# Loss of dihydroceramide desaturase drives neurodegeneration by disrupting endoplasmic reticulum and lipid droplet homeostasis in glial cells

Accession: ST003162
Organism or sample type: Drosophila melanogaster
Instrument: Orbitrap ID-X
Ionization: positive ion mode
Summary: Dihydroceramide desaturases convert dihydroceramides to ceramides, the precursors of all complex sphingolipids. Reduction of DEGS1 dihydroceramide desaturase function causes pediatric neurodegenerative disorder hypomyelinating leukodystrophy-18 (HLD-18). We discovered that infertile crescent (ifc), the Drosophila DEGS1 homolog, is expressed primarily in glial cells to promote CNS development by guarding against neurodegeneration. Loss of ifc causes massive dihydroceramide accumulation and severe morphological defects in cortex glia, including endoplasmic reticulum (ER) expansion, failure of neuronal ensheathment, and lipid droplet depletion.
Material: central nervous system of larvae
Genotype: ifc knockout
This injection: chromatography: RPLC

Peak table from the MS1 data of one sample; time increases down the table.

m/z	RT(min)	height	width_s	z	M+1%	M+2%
574.431	1.95	6.8e4	4	1	34	-
475.361	1.95	5.1e4	5	2	45	-
541.400	1.96	9.9e4	4	2	61	-
519.387	1.96	8.3e4	4	2	60	-
465.282	1.96	7.3e4	4	1	24	-
497.374	1.96	6.4e4	4	2	47	-
425.290	1.97	1.0e5	4	1	26	-
530.405	1.97	6.0e4	8	-	-	-
381.264	1.97	4.8e4	8	1	18	-
668.954	1.97	4.0e4	25	-	-	-
416.301	1.98	1.6e5	8	1	26	-
712.406	1.98	4.6e4	5	-	-	-
415.212	1.99	3.1e5	4	1	27	4
326.209	1.99	1.6e5	4	1	17	-
491.796	1.99	7.5e4	6	-	-	-
357.215	1.99	2.6e5	4	2	40	-
502.316	1.99	1.5e5	4	1	33	-
488.301	1.99	6.9e4	4	1	31	-
400.306	1.99	6.1e4	8	-	-	-
516.332	1.99	5.4e4	4	1	32	-
352.233	1.99	5.3e4	6	-	-	-
380.264	1.99	4.1e4	4	-	-	-
297.106	2.00	1.4e5	4	1	16	-
749.399	2.00	7.9e4	4	1	42	30
389.254	2.01	2.5e5	9	3	65	-
492.298	2.01	4.4e4	6	-	-	-
513.809	2.02	5.9e4	4	2	55	-
1165.746	2.03	2.1e5	9	1	77	29
500.379	2.03	1.2e5	5	1	30	-
274.274	2.03	9.8e4	5	1	17	-
474.344	2.03	4.5e4	5	-	-	-
724.513	2.03	4.7e4	5	2	71	-
389.923	2.04	6.1e4	9	-	-	-
703.002	2.04	5.1e4	5	2	54	-
702.500	2.06	5.7e4	5	1	48	-
228.269	2.07	9.3e4	4	1	15	-
667.950	2.07	9.1e4	41	-	-	-
394.295	2.07	7.8e4	7	1	31	-
680.487	2.07	7.8e4	4	2	89	-
341.089	2.07	7.5e4	4	1	21	-
291.217	2.07	6.2e4	4	-	-	-
336.274	2.07	6.2e4	4	1	13	-
636.461	2.08	1.3e5	5	2	72	-
658.474	2.08	1.0e5	5	2	92	-
285.290	2.08	5.6e4	4	-	-	-
614.447	2.09	1.3e5	5	2	79	-
656.215	2.09	7.9e4	4	1	27	-
394.280	2.09	4.7e4	4	1	20	-
628.184	2.09	4.1e4	4	1	23	-
356.103	2.09	4.0e4	4	-	-	-
477.380	2.10	5.7e4	4	1	28	-
463.364	2.10	5.0e4	4	-	-	-
476.264	2.10	4.7e4	9	-	-	-
482.369	2.10	3.9e4	5	2	56	-
592.434	2.11	1.2e5	5	2	68	-
570.421	2.11	1.1e5	6	2	58	-
526.395	2.11	8.0e4	5	2	60	-
504.382	2.11	5.1e4	4	2	61	-
263.121	2.12	5.1e4	4	1	20	-
548.408	2.13	1.0e5	5	2	57	-
388.242	2.14	6.7e4	4	-	-	-
342.300	2.15	2.4e5	4	1	19	9
277.083	2.15	1.4e5	5	1	16	9
343.296	2.15	1.1e5	4	1	20	-
445.636	2.15	8.5e4	17	3	84	-
474.285	2.16	3.1e5	5	1	36	-
318.191	2.16	2.5e5	4	1	17	-
472.269	2.16	1.1e5	4	-	-	-
323.147	2.16	8.8e4	4	-	-	-
397.201	2.17	2.6e5	4	1	24	-
437.194	2.17	2.4e5	4	1	28	-
295.118	2.17	2.2e5	4	1	11	-
446.254	2.17	2.2e5	5	1	29	-
529.327	2.17	1.9e5	5	1	29	-
301.165	2.17	9.7e4	4	1	20	-
240.232	2.17	8.0e4	6	-	-	-
486.285	2.17	6.4e4	4	1	43	-
504.296	2.17	5.3e4	5	1	47	-
461.288	2.17	5.3e4	5	-	-	-
544.363	2.17	4.3e4	5	-	-	-
514.316	2.17	3.9e4	5	-	-	-
453.168	2.17	2.2e5	4	1	24	7
846.442	2.17	1.5e5	3	1	60	19
288.290	2.17	1.1e5	5	-	-	-
530.348	2.17	6.4e4	95	-	-	-
537.718	2.17	4.8e4	4	-	-	-
552.393	2.18	4.0e4	3	3	68	-
486.266	2.18	5.0e4	5	-	-	-
570.825	2.18	4.2e4	4	-	-	-
558.421	2.19	8.5e4	6	1	34	-
538.052	2.19	3.8e4	4	-	-	-
668.452	2.20	8.2e4	31	-	-	-
301.285	2.20	1.0e5	5	1	20	-
463.246	2.20	6.1e4	4	1	37	-
523.043	2.20	4.5e4	4	3	93	-
214.253	2.21	1.3e5	5	1	16	-
295.101	2.21	5.5e4	7	-	-	-
508.367	2.21	5.3e4	4	3	81	-
493.692	2.22	4.3e4	5	-	-	-
753.534	2.22	4.2e4	6	2	109	-
